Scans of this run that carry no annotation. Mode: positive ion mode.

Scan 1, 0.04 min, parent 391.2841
strong (>30%): 113.0939 149.0370 279.2223
medium (5-30%): 71.0945 167.0651 261.1724
weak (<5%): 149.9016 260.0905 346.1271 373.3750 374.3622

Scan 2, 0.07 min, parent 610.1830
strong (>30%): 355.0693
medium (5-30%): 149.0446 221.0837 239.0943 281.0508 285.0093 299.0612 400.9836 415.0362 418.9944
weak (<5%): 167.0550 225.0416 266.9983 344.9757

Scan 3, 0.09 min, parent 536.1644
strong (>30%): 149.0447 281.0509 299.0615 415.0365
medium (5-30%): 167.0553 221.0836 223.0631 239.0943 341.0176 344.9760 359.0280
weak (<5%): 147.0654 225.0429 326.9650 355.0697 503.1042

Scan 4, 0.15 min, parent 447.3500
strong (>30%): 141.1119 289.2286 307.2498 431.1792
medium (5-30%): 149.0438 290.0035 384.3175 429.2947 430.4330
weak (<5%): 83.0918 167.1381 239.2216 278.3499 342.0662 354.3433 366.4210 385.1831 387.3119 389.4492 400.1007 407.2010 411.4049 412.4301

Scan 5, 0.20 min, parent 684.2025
strong (>30%): 149.0446 221.0839 341.0176 355.0693 359.0279 429.0877
medium (5-30%): 167.0555 223.0639 225.0424 239.0945 281.0504 285.0095 299.0613 400.9843 418.9950 475.0028
weak (<5%): 207.0308 266.9973 324.9853 343.0040 344.9763 415.0361

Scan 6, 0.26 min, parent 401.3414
strong (>30%): 365.3976 383.4320
medium (5-30%): 257.2561 384.4567
weak (<5%): 95.1170 213.2566 217.2399 219.1758 225.2508 229.2269 231.2396 247.2702 255.3190 256.3086 271.2653 275.1956 286.8365 341.3761 357.3571

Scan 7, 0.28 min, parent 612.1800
strong (>30%): 355.1178 356.2072 357.1056
medium (5-30%): 283.0532 579.1868 594.4116 595.4759
weak (<5%): 221.1776 222.0952 223.0956 281.1737 358.2632 371.2526 372.2491 373.1075 524.5041 538.2220 541.1908 568.5965 574.7090

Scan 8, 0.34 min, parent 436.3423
strong (>30%): 391.2794
medium (5-30%): 323.0633 325.0151 373.2000 376.8950 418.2650 419.0930 420.1048
weak (<5%): 210.9731 232.1960 233.2575 335.4036 339.1381 377.7807 392.0772 392.9708 395.9294

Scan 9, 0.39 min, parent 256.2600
strong (>30%): 196.1776 238.1427 239.1015
medium (5-30%): 100.0348 179.1845 192.9035 197.1545 199.2362 210.1035 211.2501 213.7658 214.9363 215.9621 220.2687
weak (<5%): 85.0146 109.1133 121.0926 153.1598 166.0604 195.0298 211.9225 221.9125 228.2112

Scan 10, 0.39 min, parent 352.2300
strong (>30%): 95.0857 97.0648 106.9111 113.0597 123.0810 131.0700 207.1408 216.9632 265.1442 271.1340 291.0994 335.2887

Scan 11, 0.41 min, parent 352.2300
strong (>30%): 289.1763 334.3018 335.2836
medium (5-30%): 99.0870 113.1076 115.1244 123.1195 123.9951 171.2135 255.1785 265.1784 271.2556 282.2409 291.0475 292.1830 293.2659 308.0313 310.9860 317.3568
weak (<5%): 121.0571 141.0678 182.2018 183.2313 235.1780 243.2376 307.3000 312.1900 316.0952

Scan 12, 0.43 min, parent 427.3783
strong (>30%): 269.2015
medium (5-30%): 128.9940 185.1110 287.2292 297.3209 315.1697 409.4018
weak (<5%): 111.0085 203.2093 313.3408 315.8441 367.2617 369.2842 383.2088 410.4163

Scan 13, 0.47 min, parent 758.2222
strong (>30%): 149.0447 184.0730 221.0838 225.0425 281.0507 299.0614 341.0169 355.0693 359.0278 415.0362
medium (5-30%): 147.0659 167.0544 239.0942 285.0091 344.9758 429.0862 503.1098
weak (<5%): 126.0975 137.9205 202.1644 207.0322 282.9523 420.3024 454.5385 477.8036 586.1627 640.5043 737.1722

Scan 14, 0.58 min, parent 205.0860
strong (>30%): 164.0935
medium (5-30%): 135.1381 163.2051 177.2250
weak (<5%): 147.0520

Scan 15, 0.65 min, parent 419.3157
strong (>30%): 275.1875 293.2349 378.9495 401.1266 402.1559
medium (5-30%): 149.0622 274.3394 303.0696 318.9326 356.3333 357.2409 359.1124 360.0595 361.0950 362.3039 374.4267 378.0066 383.3320 384.3586 403.0312
weak (<5%): 127.9771 140.1793 158.1946 231.2382 269.8749 299.1749 317.3308 338.4045

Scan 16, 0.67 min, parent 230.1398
strong (>30%): 212.1837 213.2543
medium (5-30%): 82.9343 134.0564 156.9843 159.1728 186.2191 196.2121 198.1014 213.9840
weak (<5%): 101.0736 142.0806 156.1367 187.1698 195.1609

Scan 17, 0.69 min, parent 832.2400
strong (>30%): 149.0448 221.0837 281.0515 285.0083 299.0609 355.0695
medium (5-30%): 167.0553 225.0425 239.0936 341.0163 359.0271 415.0371 498.0313
weak (<5%): 107.9309 111.0200 112.0385 135.8926 139.9159 166.8702 191.0784 389.4654 427.4463 436.5257 724.2492

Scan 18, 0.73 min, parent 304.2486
strong (>30%): 194.1599 241.1789 244.2530 286.3139 287.2589
medium (5-30%): 101.0796 111.0975 129.0133 220.2339 240.2026 258.2369 259.1870 259.8906 269.2284 288.3107 289.1311
weak (<5%): 203.2150 223.2048 231.0979 246.2229 276.2050

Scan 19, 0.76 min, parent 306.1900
strong (>30%): 242.0161 243.2332 260.3244 265.2887 288.1572 289.2668
medium (5-30%): 125.1191 138.8368 157.0149 169.1873 185.0530 187.9205 192.1093 221.2073 229.1337 235.0488 236.2636 248.2639 249.1311 250.1964 252.2568 271.0194 278.1846 279.1394 282.9395 297.7570
weak (<5%): 261.2617 262.1303

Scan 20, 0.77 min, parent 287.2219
strong (>30%): 177.0672
medium (5-30%): 178.0704
weak (<5%): 97.0050 98.9846 111.0202 124.9997 128.9538 160.9756 224.9648

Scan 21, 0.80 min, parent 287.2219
strong (>30%): 177.1372 177.7831 225.1138 245.2953 270.3257
medium (5-30%): 122.0737 123.1104 129.0969 135.1132 145.1188 161.2059 166.0993 173.1418 189.1000 198.1810 203.2471 205.2490 213.2348 223.1968 228.1455 231.1523 232.1640 243.1512 243.9962 246.0386 252.1791 253.1271 271.2397

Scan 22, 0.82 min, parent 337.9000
strong (>30%): 303.3004 321.3484
medium (5-30%): 226.2217 240.2755 296.3366
weak (<5%): 93.0131 142.1139 153.1259 156.1702 177.2260 209.2368 233.2631 235.0831 237.2635 279.2932 292.3319 293.1276 293.8560 297.0546

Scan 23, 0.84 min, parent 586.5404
strong (>30%): 521.1479 523.3892 543.2055 569.1415
medium (5-30%): 123.1648 183.1191 311.3383 313.3685 340.0195 351.1888 427.2899 439.3561 463.4899 480.3271 481.5388 489.2483 501.7991 506.4751 507.0966 525.1389 527.3047 541.4653 542.4855 551.4731 558.2007 568.2198 570.1417 579.0396

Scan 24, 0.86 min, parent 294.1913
strong (>30%): 252.1630 253.0716 277.3388
medium (5-30%): 137.8970 173.1658 196.9743 224.2357 235.7514 238.0707 258.3078

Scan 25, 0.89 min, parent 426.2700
strong (>30%): 408.2675 409.3279
medium (5-30%): 307.9391 329.2885 345.2957 354.7345 363.2939 366.2827 367.3376 377.9679 381.1689 382.2887 383.2887
weak (<5%): 113.1499 125.1314 153.1113 165.1872 265.2289 284.9170 290.3496 297.3447 303.2134 311.3780 334.1493 368.4033 380.2843 391.1178 399.0932

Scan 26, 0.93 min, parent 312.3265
strong (>30%): 312.3259
medium (5-30%): 271.1664
weak (<5%): 97.1020 123.1181 148.0861 189.1107 230.1402 254.1396 255.1241 257.2444 272.1507 284.2936 298.9598

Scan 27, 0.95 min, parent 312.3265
strong (>30%): 267.3303 294.3457 296.1962
medium (5-30%): 126.9153 136.9698 151.1444 168.1503 169.1138 197.2286 200.9203 214.1162 215.1713 224.1021 233.2511 234.2921 251.2319 252.1065 268.3127 269.1190 269.9230 278.3185 293.1207

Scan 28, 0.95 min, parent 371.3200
strong (>30%): 329.8381 347.8492
medium (5-30%): 101.0596 111.0440 129.0546 133.0855 237.2162 285.0083 330.8456 345.0336 353.3049
weak (<5%): 120.8628 132.9557 358.2090

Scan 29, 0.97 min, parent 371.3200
strong (>30%): 259.2395
medium (5-30%): 111.0353 129.0654 133.1421 147.0817 177.1852 241.1486 265.3018 281.2844 309.3005 311.0523 312.3104 313.2159 327.2902 329.8690 353.2025 354.3743 355.2170 362.9476
weak (<5%): 89.0927 136.9733 209.1013 228.1741 282.1107 308.1718 325.2198 328.1429 364.9454

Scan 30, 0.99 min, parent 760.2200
strong (>30%): 281.1123 282.1899 283.1105 431.2538 503.0663 504.2032 505.2607
medium (5-30%): 223.2636 341.0941 342.1780 355.2212 429.1992 430.2257 662.8523 714.8154 729.4150 742.1478 743.0251
weak (<5%): 183.9129 299.0482 357.3111 371.2777 427.3444 447.2075 475.3978 701.0316 716.3972 730.2386

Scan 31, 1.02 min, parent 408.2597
strong (>30%): 345.2871 363.4141 390.2609 391.1970
medium (5-30%): 99.1166 101.0044 115.1037 137.1062 157.1041 226.9277 251.2004 271.1187 306.3466 309.2221 334.2529 335.2161 365.0778 372.3875 399.7888
weak (<5%): 95.0565 111.1255 128.1667 153.1240 165.0778 223.1033 226.1081 299.3602 367.7681

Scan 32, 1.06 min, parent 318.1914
strong (>30%): 255.1359 260.9041 273.2526 300.2001 301.2048
medium (5-30%): 98.8943 109.0744 155.0906 157.1672 169.0743 179.0923 193.1914 199.1360 203.9713 209.2054 211.2187 215.0471 219.2670 221.0641 227.1653 232.2303 241.2474 256.0847 258.7821 274.2872 297.7408 299.0757
weak (<5%): 186.9598

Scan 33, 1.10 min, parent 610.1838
strong (>30%): 355.0697
medium (5-30%): 149.0448 221.0840 239.0944 281.0511 285.0096 299.0616 400.9841 415.0363 418.9944
weak (<5%): 167.0554 225.0427 266.9984 344.9762 373.0811 489.0571

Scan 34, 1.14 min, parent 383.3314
strong (>30%): 247.2554 365.3244
medium (5-30%): 135.1685 163.1578 171.2181 175.2084 213.1125 239.1935 243.2925 248.2155 253.2945 257.2022 267.3010 271.2883 285.2080 323.1843 325.3592 327.3251 337.3859 338.0567 340.2123 355.3780 366.3557
weak (<5%): 123.1037 149.1465 179.2300 189.1795 309.2884

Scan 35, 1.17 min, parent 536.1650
strong (>30%): 149.0448 281.0510 299.0616 344.9763
medium (5-30%): 167.0553 221.0839 223.0632 225.0425 239.0946 326.9658 341.0179 359.0280 415.0368
weak (<5%): 147.0657 193.0493 355.0696 399.0060

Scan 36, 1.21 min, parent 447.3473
strong (>30%): 141.1046 289.2313 307.1767 431.0690
medium (5-30%): 99.1099 149.1318 384.1905 402.3181 403.2000 403.9399 406.1314 429.1651 430.1897
weak (<5%): 139.8753 167.1758 236.8710 290.1286 343.2246 348.7775 350.2146 356.9001 358.6969 368.3703 373.3873 387.4715 401.2276 412.1421 413.2412

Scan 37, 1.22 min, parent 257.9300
strong (>30%): 257.9322
medium (5-30%): 234.8980
weak (<5%): 151.9691 153.1923 186.9998 213.1091 215.8889 233.8976

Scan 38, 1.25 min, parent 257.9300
strong (>30%): 240.2300 241.1986
medium (5-30%): 169.1476 188.0536 201.1997 210.1031 215.1792 221.2255 223.1614
weak (<5%): 108.0880 109.0199 117.1480 124.0019 175.0428 180.0989 181.1942 184.2128 186.1799 212.2014 213.9491 237.2483 250.3007

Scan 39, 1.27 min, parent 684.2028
strong (>30%): 149.0447 221.0838 225.0424 341.0178 355.0695 359.0279 429.0877
medium (5-30%): 167.0550 223.0637 239.0943 281.0512 285.0093 299.0611 400.9836 418.9932 475.0046
weak (<5%): 147.0648 207.0310 209.0100 266.9960 295.1041 324.9854 344.9748 415.0371

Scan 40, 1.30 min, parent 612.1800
strong (>30%): 355.0695 356.0702 357.0674
medium (5-30%): 149.0447 221.0838 222.0839 223.0805 239.0943 241.0918 281.0503 283.0485 285.0098 286.0092 287.0084 299.0617 301.0589 402.9816 415.0356 417.0350 420.9921 491.0558
weak (<5%): 151.0412 167.0544 266.9979 282.0501 300.0636 346.9770 416.0372

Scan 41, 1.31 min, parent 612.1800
strong (>30%): 355.1205 357.1427
medium (5-30%): 356.1604 373.2352 579.3138 594.2727 595.3196
weak (<5%): 221.1435 267.3367 281.1888 282.2025 283.1475 357.9996 491.4967 567.0746

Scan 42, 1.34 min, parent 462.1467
strong (>30%): 445.2112
medium (5-30%): 399.3290 417.1737 420.9827 444.4502
weak (<5%): 123.0133 341.3956 362.9579 400.1166 404.0947 418.2842 454.3673

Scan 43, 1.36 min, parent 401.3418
strong (>30%): 365.3508 383.2863
medium (5-30%): 201.2091 217.2067 257.2248 271.2987 339.1470 341.9972 356.4073 366.3727 384.4141
weak (<5%): 131.0982 159.0676 163.1910 175.0651 211.2369 233.1986 239.1825 255.1916 256.1413 261.2800 269.1727 273.2445 275.2426 340.9051 357.0506 385.2366 392.8060

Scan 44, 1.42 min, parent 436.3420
strong (>30%): 391.2770
medium (5-30%): 339.2206 373.2764 419.9772
weak (<5%): 97.1336 169.1133 295.2261 322.9713 324.9097 355.2710 357.1299 361.1722 362.3944 375.2722 376.2264 376.9355 383.3741 392.6798 394.6744 395.6849 419.3231

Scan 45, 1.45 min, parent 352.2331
strong (>30%): 352.2376
medium (5-30%): 91.8702 95.0857 99.0430 128.8639 129.0857 131.0713 282.1549 298.0678

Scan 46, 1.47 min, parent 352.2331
strong (>30%): 289.1226 334.2340 335.2080
medium (5-30%): 85.0899 101.1133 109.0507 113.1209 131.0476 137.1550 141.0624 181.1160 255.1093 264.3232 265.1076 271.2897 278.2695 288.3517 307.2696 312.0247 316.3938 317.2563 335.8680
weak (<5%): 93.0982 170.9807 195.2230 276.0818 282.2833 309.1819

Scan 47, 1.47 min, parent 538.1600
strong (>30%): 149.0448 151.0416 281.0505 282.0516 283.0483 299.0613 300.0610 301.0585 346.9731 417.0339
medium (5-30%): 96.9623 147.0663 150.0437 167.0551 221.0835 223.0617 232.2427 282.2816 326.9648 328.9652 343.0132 344.9745 345.9792 352.6965 361.0274 390.0114 415.0363 416.0391

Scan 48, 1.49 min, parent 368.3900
strong (>30%): 368.3882
medium (5-30%): 327.0777
weak (<5%): 120.9505 182.8989 257.2088 340.3560 360.9850

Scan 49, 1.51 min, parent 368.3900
strong (>30%): 327.2560 350.2877 351.2507
medium (5-30%): 110.9957 113.1158 137.1804 175.1766 177.0950 181.2057 188.0241 209.1392 211.2550 221.2801 239.1405 244.2084 245.2766 259.2803 271.0315 277.2722 281.1752 305.2742 305.9584 309.3679 310.2310 332.3343 340.3966 341.2645 360.3175

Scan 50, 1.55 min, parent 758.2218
strong (>30%): 149.0446 221.0838 225.0420 281.0506 299.0614 341.0177 355.0694 359.0276 415.0359
medium (5-30%): 167.0550 184.0727 239.0946 285.0090 326.9662 344.9757 429.0865 475.0054
weak (<5%): 100.8576 225.2020 452.0764 460.9476 542.2634 617.5624 617.5934

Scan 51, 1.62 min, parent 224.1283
strong (>30%): 164.1043 165.1761 178.1492 224.1294
medium (5-30%): 100.1342 105.0584 136.8792 147.1848 150.1940 177.0976 180.1428 182.1014 183.1850 193.1768 197.0174 207.2388
weak (<5%): 166.0160 181.2116

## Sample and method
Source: Mus musculus; MERS coronavirus
MS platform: LTQ Orbitrap Velos
Preparation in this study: MPLEx chloroform/methanol extraction of lung homogenate; lipid (organic) phase analysed by LC-MS/MS on an LTQ Orbitrap Velos, positive mode, HSS T3 column.
Material: lung
Strain: C57BL/6J-hDPP4
Method: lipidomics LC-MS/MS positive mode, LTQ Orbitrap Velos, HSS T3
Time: day 4
Treatment: icMERS-CoV MA1 infection, 5x10^6 pfu
Dose: 5x10^6 pfu
Data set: Mouse lung lipidome response to an icMERS coronavirus MM001
